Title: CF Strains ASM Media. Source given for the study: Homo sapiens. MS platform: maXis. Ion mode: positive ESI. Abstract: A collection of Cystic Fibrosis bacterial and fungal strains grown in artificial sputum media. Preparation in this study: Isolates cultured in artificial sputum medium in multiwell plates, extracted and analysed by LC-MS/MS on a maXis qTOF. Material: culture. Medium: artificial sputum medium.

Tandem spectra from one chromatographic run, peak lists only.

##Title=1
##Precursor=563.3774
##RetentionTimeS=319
# m/e INTENSITY
95.0481 0.128
133.0639 0.130
134.0656 0.104
205.1219 0.123
240.1350 0.163
254.1747 0.130
268.1377 0.144
295.0528 0.116
344.8512 0.099
358.8820 0.099
378.0274 0.170
389.9701 0.102
412.0004 0.111
440.1610 0.106
456.2958 0.161
469.1793 0.106
489.3882 0.113
563.3778 1.000
END

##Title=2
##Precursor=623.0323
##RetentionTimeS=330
# m/e INTENSITY
97.9950 0.182
157.0468 0.169
215.0907 0.161
244.1903 0.161
267.9163 0.172
352.9453 0.219
353.9581 0.298
371.9679 0.164
393.9634 0.562
413.9757 0.285
415.9757 0.232
455.9867 0.243
459.8353 0.179
477.9872 0.639
540.0029 1.000
541.0067 0.459
558.0100 0.298
623.0312 0.815
END

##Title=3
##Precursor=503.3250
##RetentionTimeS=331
# m/e INTENSITY
85.9659 0.085
130.9968 0.092
184.0365 0.078
216.9752 0.104
230.1227 0.075
230.8678 0.078
237.0981 0.079
242.1517 0.143
243.2593 0.076
244.1684 0.818
245.1750 0.339
260.1639 1.000
261.1648 0.159
275.1268 0.089
324.0522 0.078
339.0616 0.079
409.1646 0.076
476.8703 0.096
END

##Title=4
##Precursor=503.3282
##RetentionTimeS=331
# m/e INTENSITY
79.0395 0.065
163.0629 0.060
172.1929 0.061
225.1830 0.078
242.1541 0.093
244.1690 1.000
245.1779 0.140
260.1668 0.286
260.1984 0.062
260.2256 0.065
261.1700 0.173
272.1239 0.058
356.9982 0.062
379.0024 0.061
381.0174 0.062
390.9761 0.070
392.2192 0.065
410.1702 0.060
END

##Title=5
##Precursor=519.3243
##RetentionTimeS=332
# m/e INTENSITY
162.0587 0.102
173.1019 0.102
186.9444 0.092
213.0319 0.102
222.9365 0.118
227.8337 0.130
234.8632 0.112
246.9569 0.100
256.8249 0.092
260.1645 1.000
261.1679 0.148
295.1590 0.106
300.8484 0.102
339.0219 0.140
367.1654 0.090
370.1080 0.108
406.2953 0.092
415.9807 0.092
END

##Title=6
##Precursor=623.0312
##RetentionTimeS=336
# m/e INTENSITY
224.9828 0.142
333.9477 0.190
336.9528 0.164
409.1581 0.256
410.1662 0.320
413.9799 0.140
415.9766 0.289
455.9986 0.201
476.0127 0.197
476.9917 0.258
477.9928 0.460
501.0973 0.147
540.0037 0.634
541.0082 0.308
541.9969 0.208
558.0154 0.291
621.4141 1.000
623.0312 0.941
END

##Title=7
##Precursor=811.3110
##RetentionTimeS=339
# m/e INTENSITY
409.1676 0.067
425.1367 1.000
426.1408 0.304
427.1414 0.158
END

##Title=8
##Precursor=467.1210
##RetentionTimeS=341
# m/e INTENSITY
47.9244 0.161
123.1152 0.163
126.0529 0.125
160.9951 0.120
164.9309 0.131
193.0959 0.136
218.0134 0.128
229.1017 0.123
266.8701 0.185
289.0066 0.128
305.0314 0.131
339.1793 0.117
340.8434 0.139
373.1546 0.172
409.1648 1.000
410.2758 0.123
411.1701 0.172
452.3391 0.147
END

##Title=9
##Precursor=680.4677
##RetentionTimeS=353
# m/e INTENSITY
117.0942 0.253
156.0372 0.220
169.0148 0.180
170.0294 0.261
211.1009 0.229
258.8708 0.253
263.2710 0.204
285.1902 0.204
310.7829 0.208
316.1253 0.184
336.3914 0.208
409.1649 0.416
451.0205 0.225
467.3470 0.216
615.0364 0.229
649.6033 0.274
678.2645 0.208
680.4622 1.000
END

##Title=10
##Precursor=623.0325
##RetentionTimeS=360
# m/e INTENSITY
309.1346 0.166
329.6949 0.166
329.9585 0.164
339.0217 0.144
349.9905 0.151
352.6508 0.157
371.9708 0.157
393.9651 0.144
409.1715 0.177
413.9739 0.297
416.9538 0.242
455.9880 0.228
475.9909 0.186
477.9848 0.182
540.0055 0.596
541.0114 0.284
558.0174 0.421
623.0339 1.000
END

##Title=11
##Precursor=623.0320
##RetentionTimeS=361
# m/e INTENSITY
149.9520 0.124
175.8297 0.134
290.9323 0.166
295.0016 0.136
295.0460 0.124
307.1211 0.126
311.1790 0.146
329.9592 0.164
393.9729 0.199
395.9662 0.129
406.4030 0.152
475.9968 0.141
477.9922 0.349
540.0057 1.000
541.0029 0.164
558.0175 0.286
607.2032 0.124
623.0352 0.634
END

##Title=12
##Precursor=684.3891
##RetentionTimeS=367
# m/e INTENSITY
268.1683 0.120
270.1855 1.000
271.1896 0.220
437.1901 0.069
END

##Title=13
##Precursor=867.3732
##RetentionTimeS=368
# m/e INTENSITY
86.0987 0.049
109.0899 0.055
161.0278 0.043
185.1250 0.048
251.1289 0.049
374.0148 0.047
409.1407 0.043
437.1903 0.071
453.1682 1.000
454.1703 0.225
455.1695 0.190
456.3044 0.044
457.1966 0.045
507.3110 0.055
599.9561 0.046
780.7601 0.046
824.9994 0.049
848.4417 0.046
END

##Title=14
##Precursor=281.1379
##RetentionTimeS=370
# m/e INTENSITY
107.0851 0.137
130.0647 0.192
141.0663 0.140
146.0555 0.125
150.0516 0.151
159.0659 1.000
160.0327 0.140
160.0744 0.187
172.0764 0.683
175.0948 0.166
183.0641 0.137
184.0756 0.298
196.0752 0.177
198.0939 0.262
201.0228 0.128
210.0923 0.277
211.0082 0.132
211.0948 0.184
END

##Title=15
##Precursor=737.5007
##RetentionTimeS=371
# m/e INTENSITY
115.0595 0.123
154.0545 0.117
250.9586 0.112
257.1049 0.127
270.1792 0.119
287.0056 0.106
311.2525 0.108
325.1445 0.150
401.1304 0.106
437.1913 1.000
438.1933 0.600
439.1972 0.189
452.2876 0.112
455.1789 0.106
588.9781 0.108
644.9905 0.110
674.2113 0.127
737.5031 0.680
END

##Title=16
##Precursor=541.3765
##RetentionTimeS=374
# m/e INTENSITY
270.1854 1.000
271.1884 0.270
272.2009 0.939
273.2045 0.130
END

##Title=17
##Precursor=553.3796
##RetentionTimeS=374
# m/e INTENSITY
112.9899 0.042
184.0768 0.047
270.1850 0.430
271.1880 0.053
272.2012 0.325
273.2020 0.103
284.2007 1.000
285.2027 0.094
405.8538 0.043
437.1878 0.044
END

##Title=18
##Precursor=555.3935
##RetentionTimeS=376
# m/e INTENSITY
76.9451 0.057
117.0317 0.054
172.0727 0.051
184.0742 0.044
186.0890 0.044
214.7527 0.049
270.1851 0.320
271.1899 0.062
272.2003 0.465
273.2052 0.095
283.7550 0.046
284.1622 0.053
284.2017 1.000
285.2047 0.375
286.0399 0.057
287.0090 0.053
288.1955 0.071
336.2162 0.063
END

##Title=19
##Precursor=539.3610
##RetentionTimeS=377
# m/e INTENSITY
270.1847 0.846
271.1894 0.151
272.2012 1.000
273.2055 0.103
END

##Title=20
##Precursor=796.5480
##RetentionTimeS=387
# m/e INTENSITY
103.0408 0.772
164.9178 0.709
173.1304 0.645
189.0974 0.734
216.0918 0.645
231.1004 0.658
282.1233 0.709
294.2371 0.810
340.9015 0.645
381.2302 0.645
439.2245 0.760
451.1678 0.734
475.0228 0.785
577.9058 0.861
589.3301 0.658
679.0406 0.684
794.0516 1.000
794.5390 0.823
END

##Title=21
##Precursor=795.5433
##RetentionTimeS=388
# m/e INTENSITY
180.9937 0.100
332.1897 0.100
362.2108 0.090
400.8476 0.083
439.3062 0.098
451.1758 0.087
460.2615 0.081
552.9871 0.090
574.2034 0.090
574.7322 0.105
606.5563 0.083
616.5895 0.089
631.1719 0.092
706.0057 0.092
708.0089 0.129
753.0706 0.103
765.8344 0.105
795.5400 1.000
END

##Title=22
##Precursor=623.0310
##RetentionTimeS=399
# m/e INTENSITY
176.0695 0.160
185.9560 0.221
204.9709 0.178
264.1487 0.157
274.9310 0.173
311.9471 0.324
313.0435 0.160
336.1942 0.157
371.1635 0.277
371.9745 0.298
395.9611 0.282
467.7720 0.157
475.9860 0.199
477.9890 0.553
540.0062 0.830
541.0054 0.170
558.0079 0.271
623.0297 1.000
END

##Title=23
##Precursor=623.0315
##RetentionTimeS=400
# m/e INTENSITY
123.9967 0.117
191.0652 0.129
194.0332 0.135
205.9626 0.115
216.1036 0.139
241.9404 0.139
287.9494 0.141
288.0000 0.131
316.9315 0.119
331.9506 0.119
333.9469 0.252
369.1674 0.119
476.0004 0.176
477.9893 0.147
540.0074 1.000
558.0186 0.182
579.3167 0.119
623.0317 0.738
END

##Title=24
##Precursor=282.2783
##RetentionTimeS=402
# m/e INTENSITY
131.0672 0.073
149.1302 0.071
159.0686 0.440
160.0453 0.084
162.0559 0.067
167.0717 0.067
168.0808 0.152
172.0763 0.285
184.0769 1.000
184.1048 0.087
185.0831 0.445
186.0920 0.158
196.0819 0.101
197.0825 0.077
198.0903 0.324
200.1163 0.077
225.0722 0.082
226.1232 0.077
END

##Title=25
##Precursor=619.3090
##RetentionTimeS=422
# m/e INTENSITY
177.1156 0.210
218.1626 0.217
319.2248 1.000
320.2294 0.278
321.2357 0.349
337.0513 0.228
354.9310 0.217
393.7710 0.242
393.9695 0.292
472.2496 0.221
477.9862 0.253
499.3451 0.206
540.0065 0.697
541.0098 0.302
558.0240 0.317
605.1373 0.221
616.1860 0.302
619.3137 0.662
END

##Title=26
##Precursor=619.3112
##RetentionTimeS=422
# m/e INTENSITY
197.1386 0.290
244.0477 0.277
293.2120 0.295
319.2233 0.530
320.2271 0.498
326.0523 0.392
393.9696 0.687
396.1894 0.332
437.2551 0.277
455.9938 0.300
456.0668 0.364
540.0095 1.000
558.0209 0.599
558.0995 0.300
605.2703 0.355
606.2830 0.286
616.1634 0.277
619.3145 0.553
END

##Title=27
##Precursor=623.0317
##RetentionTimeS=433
# m/e INTENSITY
82.0310 0.216
165.0636 0.205
247.9418 0.171
251.0345 0.174
267.9557 0.177
324.9478 0.202
384.1590 0.183
387.1609 0.188
393.9696 0.242
413.9767 0.191
415.9673 0.205
455.9863 0.421
477.9906 0.320
540.0067 1.000
541.0102 0.239
619.4049 0.382
620.3934 0.205
623.0327 0.843
END

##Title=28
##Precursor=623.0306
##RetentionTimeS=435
# m/e INTENSITY
168.0060 0.222
176.9943 0.232
289.9432 0.218
291.9313 0.366
321.2420 0.465
326.3110 0.275
331.9528 0.394
355.0029 0.232
394.9798 0.278
413.9737 0.264
455.9913 0.299
475.9967 0.433
521.0274 0.229
540.0052 1.000
558.0141 0.370
579.2409 0.229
620.4013 0.275
623.0339 0.880
END

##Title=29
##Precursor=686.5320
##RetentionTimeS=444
# m/e INTENSITY
133.0939 0.060
171.1407 0.059
215.1463 0.061
319.2234 0.267
319.7088 0.058
341.2250 0.059
382.3805 0.064
388.2765 0.065
390.3005 1.000
391.2993 0.280
391.3640 0.054
392.3117 0.087
395.2772 0.059
411.9886 0.052
452.2923 0.054
511.2859 0.062
549.4935 0.053
653.3989 0.060
END

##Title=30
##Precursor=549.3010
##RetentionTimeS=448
# m/e INTENSITY
104.9925 0.130
110.9874 0.068
149.0186 0.076
182.0894 0.078
233.1114 0.098
292.8377 0.068
293.1473 0.067
300.8586 0.066
351.1368 0.105
357.2047 0.076
361.1566 0.071
379.0835 0.079
379.1699 1.000
380.1721 0.257
381.1723 0.076
445.1423 0.067
547.2858 0.069
549.2951 0.143
END

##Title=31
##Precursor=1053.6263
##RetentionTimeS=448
# m/e INTENSITY
285.0661 0.146
319.2204 0.118
364.7619 0.111
379.1919 0.102
489.2830 0.141
527.2117 0.104
528.3214 0.160
546.4908 0.144
549.1382 0.118
549.3029 1.000
550.3032 0.465
551.3070 0.116
652.0580 0.111
726.5685 0.148
830.5702 0.104
893.2612 0.104
909.9678 0.104
958.9344 0.111
END

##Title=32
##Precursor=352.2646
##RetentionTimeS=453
# m/e INTENSITY
53.9353 0.124
101.0209 0.109
148.0787 0.117
159.0689 0.493
160.0726 0.299
172.0746 1.000
173.0807 0.465
184.0760 0.343
186.0886 0.216
200.1064 0.291
202.1068 0.119
213.1109 0.249
243.1696 0.137
249.8924 0.114
254.1534 0.114
294.1862 0.234
308.2195 0.110
352.2627 0.799
END

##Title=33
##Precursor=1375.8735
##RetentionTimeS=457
# m/e INTENSITY
85.0250 0.095
181.1573 0.083
189.1508 0.083
199.1675 0.122
199.1928 0.082
293.1330 0.151
368.7977 0.093
369.3009 0.156
387.3100 0.180
388.3107 0.148
516.3555 0.076
623.9329 0.083
679.4239 0.099
697.4574 0.090
701.4094 1.000
701.4714 0.184
702.1148 0.085
702.4136 0.442
END

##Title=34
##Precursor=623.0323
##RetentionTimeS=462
# m/e INTENSITY
204.9885 0.344
205.9573 0.349
225.1086 0.392
227.1862 0.333
274.9337 0.339
291.9406 0.333
300.1904 0.430
379.1652 0.365
393.9732 0.570
395.0353 0.339
477.9801 0.570
488.7164 0.387
540.0106 1.000
558.0142 0.575
619.4473 0.398
620.4374 0.462
621.4262 0.537
623.0322 0.924
END

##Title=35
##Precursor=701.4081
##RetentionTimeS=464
# m/e INTENSITY
184.0735 1.000
185.0738 0.063
211.1357 0.041
315.1093 0.071
555.3499 0.067
555.4262 0.041
701.4083 0.347
END

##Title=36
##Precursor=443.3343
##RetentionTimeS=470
# m/e INTENSITY
140.9273 0.100
144.0858 0.105
154.9342 0.087
168.0832 0.122
186.0783 0.114
196.0739 0.079
250.1816 0.089
253.2060 0.106
259.2356 0.079
270.1826 0.079
283.2655 0.186
284.2662 0.133
340.3158 0.132
341.3268 0.163
364.9099 0.119
368.9499 0.097
383.7849 0.098
443.3343 1.000
END

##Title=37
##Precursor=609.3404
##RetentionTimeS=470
# m/e INTENSITY
183.0133 0.038
184.0744 0.046
185.0168 0.053
226.9583 0.060
259.1235 0.049
263.0453 0.059
277.1342 0.052
324.0918 0.047
331.1402 0.042
343.2217 0.044
351.2485 0.046
379.1674 0.134
388.0844 0.052
469.3764 0.039
498.9642 0.038
514.7616 0.038
571.6158 0.046
609.3408 1.000
END

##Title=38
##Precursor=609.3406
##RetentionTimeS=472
# m/e INTENSITY
164.1608 0.105
184.0745 0.103
202.0448 0.105
223.0880 0.085
224.0658 0.122
228.1459 0.085
242.2872 0.114
271.1149 0.130
307.2713 0.109
311.2545 0.149
336.3261 0.107
420.1712 0.118
420.3750 0.105
549.3295 0.105
555.0095 0.107
566.2158 0.091
607.3252 0.169
609.3469 1.000
END

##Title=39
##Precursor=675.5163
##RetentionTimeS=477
# m/e INTENSITY
54.0404 0.047
172.9500 0.055
184.0797 0.052
267.3246 0.050
283.2799 0.047
314.6707 0.046
317.1652 0.056
320.8790 0.058
321.1821 0.046
321.2395 1.000
322.2457 0.601
323.2501 0.047
335.1711 0.049
362.2301 0.055
377.2639 0.458
378.2683 0.074
381.2607 0.048
513.3102 0.047
END

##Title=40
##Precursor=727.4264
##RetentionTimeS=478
# m/e INTENSITY
118.0513 0.131
188.0631 0.095
199.1667 0.166
315.1071 0.351
316.1097 0.103
321.2284 0.108
321.9235 0.102
333.0967 0.105
377.2671 1.000
378.2649 0.118
378.2931 0.112
401.2650 0.102
435.3072 0.451
445.0377 0.103
531.2800 0.156
542.4933 0.218
581.3660 0.248
727.4243 0.907
END

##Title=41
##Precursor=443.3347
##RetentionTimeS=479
# m/e INTENSITY
83.0768 0.110
95.0799 0.116
144.0835 0.122
164.9360 0.086
183.1049 0.097
191.0353 0.162
195.1398 0.114
205.0937 0.087
297.2390 0.122
314.2058 0.141
326.2679 0.101
331.1585 0.097
338.3853 0.093
338.9890 0.112
341.3353 0.087
385.1689 0.095
399.3096 0.105
443.3344 1.000
END

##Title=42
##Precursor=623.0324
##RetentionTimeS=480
# m/e INTENSITY
125.9881 0.149
158.0027 0.156
228.1279 0.149
265.9357 0.156
347.0367 0.156
393.9704 0.161
395.9720 0.147
401.2678 0.202
415.9726 0.185
455.9864 0.337
475.9905 0.216
483.4088 0.377
540.0058 0.669
541.0157 0.260
558.0100 0.618
558.0529 0.154
616.6302 0.149
623.0312 1.000
END

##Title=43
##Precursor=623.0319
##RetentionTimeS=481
# m/e INTENSITY
107.0852 0.294
137.1350 0.276
153.0521 0.299
191.0022 0.276
272.9376 0.335
283.2633 0.285
326.0882 0.348
331.1909 0.276
331.9510 0.407
358.0805 0.335
419.2343 0.281
435.9799 0.330
540.0043 1.000
540.0690 0.344
541.0065 0.570
542.0203 0.285
558.0182 0.362
623.0344 0.670
END

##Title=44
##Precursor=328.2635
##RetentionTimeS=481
# m/e INTENSITY
102.0947 0.162
119.9094 0.115
130.0635 0.117
159.0669 0.156
160.0755 0.127
172.0807 0.111
178.1093 0.119
184.0743 0.095
185.0822 0.119
186.2230 0.125
214.1183 0.109
225.1292 0.091
273.1117 0.093
320.9254 0.109
326.2426 0.273
326.2713 0.115
326.3806 0.117
328.2638 1.000
END

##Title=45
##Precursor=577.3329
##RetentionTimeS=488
# m/e INTENSITY
104.9915 0.120
105.0096 0.086
149.0203 0.229
169.0511 0.073
215.1029 0.082
239.0860 0.082
265.2618 0.071
315.2037 0.081
349.7267 0.073
358.9163 0.068
379.1714 1.000
379.2450 0.084
380.1681 0.217
380.2367 0.087
407.2012 0.451
408.2027 0.120
501.3919 0.094
521.2724 0.091
END

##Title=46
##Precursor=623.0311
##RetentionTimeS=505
# m/e INTENSITY
81.0457 0.273
147.9411 0.334
168.0036 0.301
187.0206 0.287
289.2163 0.255
296.2804 0.269
332.0167 0.273
351.9550 0.278
352.0206 0.334
352.3228 0.264
437.2141 0.301
463.4111 0.282
475.9831 0.532
477.9981 0.384
540.0141 0.496
558.0225 0.690
621.3191 0.361
623.0289 1.000
END

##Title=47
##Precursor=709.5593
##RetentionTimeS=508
# m/e INTENSITY
353.2674 1.000
354.2715 0.137
355.2709 0.061
379.2823 0.804
380.2843 0.246
END

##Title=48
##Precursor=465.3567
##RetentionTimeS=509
# m/e INTENSITY
85.1002 0.101
100.0922 0.101
102.0949 0.089
118.0817 0.087
157.0822 0.083
163.1464 0.087
171.1331 0.085
173.0184 0.082
186.9453 0.107
187.0751 0.121
202.1114 0.083
281.1300 0.098
311.2985 0.203
325.2888 0.144
368.3503 0.222
423.7774 0.083
463.2616 0.085
465.3554 1.000
END

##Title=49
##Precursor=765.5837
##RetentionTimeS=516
# m/e INTENSITY
97.0998 0.087
102.0726 0.057
164.0130 0.057
184.0713 0.235
185.0753 0.081
195.0009 0.083
239.0582 0.061
341.3014 0.057
342.3032 0.050
379.2812 0.069
405.2958 0.084
406.2893 0.050
409.2900 1.000
410.2957 0.237
411.2921 0.074
627.5333 0.124
628.5359 0.128
629.6053 0.055
END

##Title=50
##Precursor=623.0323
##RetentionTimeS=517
# m/e INTENSITY
95.0869 0.333
102.0887 0.358
137.1351 0.318
247.0506 0.323
274.9380 0.308
287.9464 0.378
325.2690 0.373
329.9555 0.333
351.9550 0.323
355.2800 0.398
447.3470 0.308
476.0060 0.438
477.9963 0.577
478.9839 0.522
540.0082 0.870
542.0205 0.328
558.0127 0.821
623.0333 1.000
END

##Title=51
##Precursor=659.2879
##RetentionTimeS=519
# m/e INTENSITY
111.0859 0.134
118.0837 0.111
184.0753 0.306
255.1932 0.134
264.2655 0.111
311.1336 0.136
337.0373 0.108
369.1487 0.111
417.2303 0.117
436.7234 0.113
463.0513 0.124
495.2584 0.267
552.3385 0.145
621.2640 0.115
639.3093 0.108
646.7494 0.115
657.3785 0.120
659.2865 1.000
END

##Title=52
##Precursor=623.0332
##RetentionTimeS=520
# m/e INTENSITY
111.1173 0.282
147.0429 0.256
171.9530 0.264
184.1149 0.234
260.1583 0.260
271.1148 0.238
274.9776 0.260
301.2899 0.238
332.9551 0.227
393.9947 0.271
395.9651 0.305
475.9962 0.305
477.9943 0.216
516.4094 0.208
540.0086 0.383
619.6052 0.219
620.4863 0.268
623.0333 1.000
END

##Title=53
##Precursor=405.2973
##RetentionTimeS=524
# m/e INTENSITY
93.0701 0.352
120.0836 0.514
121.0645 0.584
122.0701 0.747
132.9516 0.430
133.0869 0.359
182.0858 0.507
183.0886 0.486
184.0788 0.458
199.0522 0.430
209.1243 0.408
252.2610 0.521
264.2635 1.000
265.2713 0.648
273.2627 0.366
334.1021 0.493
352.6880 0.500
405.2985 0.352
END

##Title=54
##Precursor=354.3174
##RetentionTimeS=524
# m/e INTENSITY
55.0195 0.353
81.0867 0.363
113.0800 0.342
115.0575 0.416
125.0015 0.368
126.0036 0.358
135.1126 0.610
150.0786 0.363
163.1460 0.284
171.9842 0.347
173.0808 0.411
184.0722 1.000
186.0918 0.358
213.2203 0.284
228.1487 0.295
264.2671 0.469
265.2680 0.311
336.1909 0.279
END

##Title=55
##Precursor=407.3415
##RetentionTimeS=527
# m/e INTENSITY
123.0800 0.062
141.0171 0.065
154.9863 0.074
172.9921 0.079
182.0840 0.098
183.0861 0.064
183.9640 0.067
184.0737 0.121
184.1069 0.063
184.1420 0.060
189.0123 0.090
192.1469 0.062
195.1288 0.085
195.1482 0.060
203.0491 0.064
264.2674 0.161
336.1657 0.082
407.3403 1.000
END

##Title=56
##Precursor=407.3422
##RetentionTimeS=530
# m/e INTENSITY
90.9764 0.105
120.0802 0.372
125.0001 0.109
126.9829 0.100
133.0962 0.098
136.9117 0.102
136.9931 0.122
163.0167 0.109
184.0730 0.334
195.0898 0.181
201.0035 0.097
202.1182 0.117
228.9662 0.103
250.1737 0.143
264.2690 0.264
345.0694 0.114
387.2588 0.097
407.3439 1.000
END

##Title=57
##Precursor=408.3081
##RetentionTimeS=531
# m/e INTENSITY
86.0932 0.535
95.0850 0.596
108.0460 0.754
146.9754 0.702
166.0636 0.596
166.9820 0.570
178.1172 0.588
178.1442 0.596
182.0851 1.000
184.0736 0.930
203.0348 0.553
206.1511 0.561
207.0421 0.623
243.0983 0.553
250.1776 0.561
264.2698 0.912
266.1707 0.763
405.2579 0.561
END

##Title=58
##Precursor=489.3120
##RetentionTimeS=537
# m/e INTENSITY
97.1038 0.112
104.9953 0.105
125.0616 0.122
149.1281 0.120
193.9393 0.085
197.1164 0.112
230.1619 0.098
260.1583 0.095
291.0479 0.110
332.2917 0.107
362.9193 0.093
363.1612 0.100
369.3435 0.098
390.2846 0.095
419.2426 0.093
449.3253 0.122
460.4116 0.115
489.3113 1.000
END

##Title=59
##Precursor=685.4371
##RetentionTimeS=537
# m/e INTENSITY
123.1196 0.086
184.0737 0.316
186.1163 0.119
196.0712 0.095
301.2129 0.120
344.2096 0.089
354.7594 0.088
362.3007 0.095
365.3127 0.091
427.2400 0.088
465.3469 0.095
546.9418 0.108
547.4732 0.092
575.4578 0.094
678.3995 0.108
682.4901 0.144
683.6960 0.105
685.4387 1.000
END

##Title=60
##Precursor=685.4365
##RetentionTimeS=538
# m/e INTENSITY
81.0151 0.064
95.0849 0.064
135.1172 0.080
184.0735 0.057
184.0908 0.085
189.1249 0.059
206.1767 0.066
265.2389 0.061
301.2124 0.182
306.1256 0.064
353.2683 0.079
371.2290 0.060
413.2764 0.061
513.2111 0.062
608.4284 0.063
629.4257 0.063
683.3680 0.071
685.4332 1.000
END

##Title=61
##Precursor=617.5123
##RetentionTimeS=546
# m/e INTENSITY
191.1286 0.248
211.0865 0.206
257.1754 0.209
335.1604 0.223
354.9390 0.209
355.1857 0.284
355.1934 0.241
392.0379 0.206
455.3099 0.227
478.0038 0.312
544.2440 0.216
566.2628 0.238
577.5147 0.248
612.4610 0.238
614.8394 0.206
615.3817 0.220
615.5792 0.422
617.5089 1.000
END

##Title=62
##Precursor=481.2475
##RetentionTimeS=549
# m/e INTENSITY
79.0518 0.114
84.0817 0.151
159.0913 0.106
159.1164 0.116
178.1225 0.112
210.0711 0.130
211.0865 0.120
215.0880 0.092
276.0994 0.124
309.2639 0.110
354.2726 0.116
356.9942 0.096
425.0706 0.104
425.1769 0.096
426.1865 0.106
449.3040 0.133
462.2943 0.106
481.2475 1.000
END

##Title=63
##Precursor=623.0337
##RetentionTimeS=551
# m/e INTENSITY
109.0982 0.150
266.1723 0.202
269.9345 0.172
291.2141 0.145
292.9221 0.150
311.1512 0.155
329.9550 0.158
355.2014 0.145
393.9744 0.256
454.0147 0.153
457.9836 0.232
475.9841 0.190
477.9984 0.190
519.0146 0.150
540.0076 0.626
541.0104 0.172
558.0158 0.249
623.0279 1.000
END

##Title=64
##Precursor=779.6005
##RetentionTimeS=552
# m/e INTENSITY
146.9841 0.041
184.0730 0.336
381.2970 0.220
382.3048 0.061
421.2940 1.000
422.2962 0.262
422.3412 0.051
423.3018 0.041
597.4794 0.057
598.4842 0.043
721.4838 0.044
END

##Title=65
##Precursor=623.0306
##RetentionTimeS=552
# m/e INTENSITY
83.0876 0.197
87.0439 0.197
125.9875 0.191
185.0845 0.177
262.1016 0.183
264.2734 0.258
268.0370 0.206
332.9732 0.220
353.1138 0.177
353.9585 0.275
377.2551 0.183
384.2602 0.180
413.9760 0.215
455.9817 0.325
457.9876 0.359
477.9901 0.267
540.0059 1.000
623.0327 0.542
END

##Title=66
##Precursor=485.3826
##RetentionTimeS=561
# m/e INTENSITY
125.0882 0.094
131.0674 0.110
135.0802 0.092
149.0236 0.090
153.1283 0.125
157.0893 0.125
168.0522 0.088
210.1835 0.112
221.0024 0.104
265.0479 0.110
283.1662 0.116
289.1313 0.090
417.3234 0.092
424.3209 0.114
446.7709 0.104
466.3849 0.108
469.2440 0.098
485.3791 1.000
END

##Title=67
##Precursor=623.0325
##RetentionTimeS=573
# m/e INTENSITY
105.9957 0.327
232.9901 0.224
260.1677 0.256
264.2699 0.410
282.2792 0.252
287.9428 0.272
300.1589 0.272
411.9751 0.228
475.7773 0.287
475.9973 0.528
476.0296 0.331
477.9930 0.232
540.0049 0.390
541.0157 0.315
619.3648 0.283
620.9002 0.421
621.4277 0.268
623.0377 1.000
END

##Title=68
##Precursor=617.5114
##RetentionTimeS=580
# m/e INTENSITY
117.0967 0.325
166.1022 0.272
205.1166 0.356
207.0971 0.278
265.2813 0.335
319.2116 0.330
331.9550 0.345
347.1702 0.288
350.9621 0.304
439.3530 0.314
451.2660 0.283
527.3217 0.314
540.0135 0.345
558.0088 0.278
615.4406 0.487
615.5815 1.000
615.7867 0.335
617.5121 0.513
END

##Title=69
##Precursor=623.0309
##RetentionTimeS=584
# m/e INTENSITY
125.9925 0.292
204.9797 0.208
260.1549 0.250
264.2681 0.429
266.2709 0.187
282.2749 0.184
292.9159 0.287
309.9529 0.192
354.9651 0.213
393.9823 0.200
455.9973 0.253
477.9883 0.247
478.9772 0.266
537.5035 0.184
540.0078 1.000
541.0109 0.358
558.0123 0.587
623.0322 0.968
END

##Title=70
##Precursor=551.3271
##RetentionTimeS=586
# m/e INTENSITY
124.0831 0.133
142.9394 0.215
149.0212 0.121
184.0716 0.131
197.1413 0.108
211.0662 0.137
211.0922 0.110
219.8750 0.123
233.1115 0.123
252.2626 0.123
264.2683 0.356
265.2742 0.110
379.7416 0.113
395.3271 0.117
403.6547 0.161
532.5270 0.115
549.4613 0.112
551.3233 1.000
END

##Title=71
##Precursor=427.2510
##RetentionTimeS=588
# m/e INTENSITY
164.9850 0.401
179.0019 1.000
180.0002 0.365
180.9808 0.724
181.9803 0.287
194.9960 0.816
196.9772 0.346
197.0102 0.663
198.9917 0.475
199.9915 0.283
210.9910 0.460
213.0091 0.623
214.9844 0.669
229.0016 0.814
265.0712 0.468
266.0771 0.333
281.0671 0.367
427.2533 0.374
END

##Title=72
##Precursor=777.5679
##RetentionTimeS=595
# m/e INTENSITY
93.0704 0.130
117.0888 0.132
131.0309 0.130
131.0696 0.125
157.1016 0.338
184.0727 0.223
184.1173 0.126
215.1431 0.130
282.2736 0.125
283.8555 0.125
291.2171 0.186
331.2075 0.165
354.2087 0.128
505.3291 0.139
643.5070 0.125
721.4799 0.190
775.6356 0.151
777.5660 1.000
END

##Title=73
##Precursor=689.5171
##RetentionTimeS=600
# m/e INTENSITY
86.0969 0.080
95.0927 0.060
114.0639 0.059
131.0333 0.065
166.1277 0.084
172.0989 0.066
243.2812 0.059
259.2419 0.067
329.1209 0.074
341.3093 0.071
520.5098 0.060
521.2493 0.060
538.5988 0.064
549.4835 0.075
551.5007 0.150
627.2632 0.061
686.4396 0.129
689.5140 1.000
END

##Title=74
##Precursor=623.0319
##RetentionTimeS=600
# m/e INTENSITY
90.0667 0.262
95.0869 0.219
183.9503 0.216
247.9980 0.228
254.9328 0.253
264.2700 0.434
265.2736 0.297
282.2769 0.294
286.1801 0.309
289.7333 0.212
393.9691 0.578
396.9533 0.300
457.9803 0.237
477.9895 0.444
540.0085 1.000
558.0259 0.347
620.3693 0.362
623.0353 0.862
END
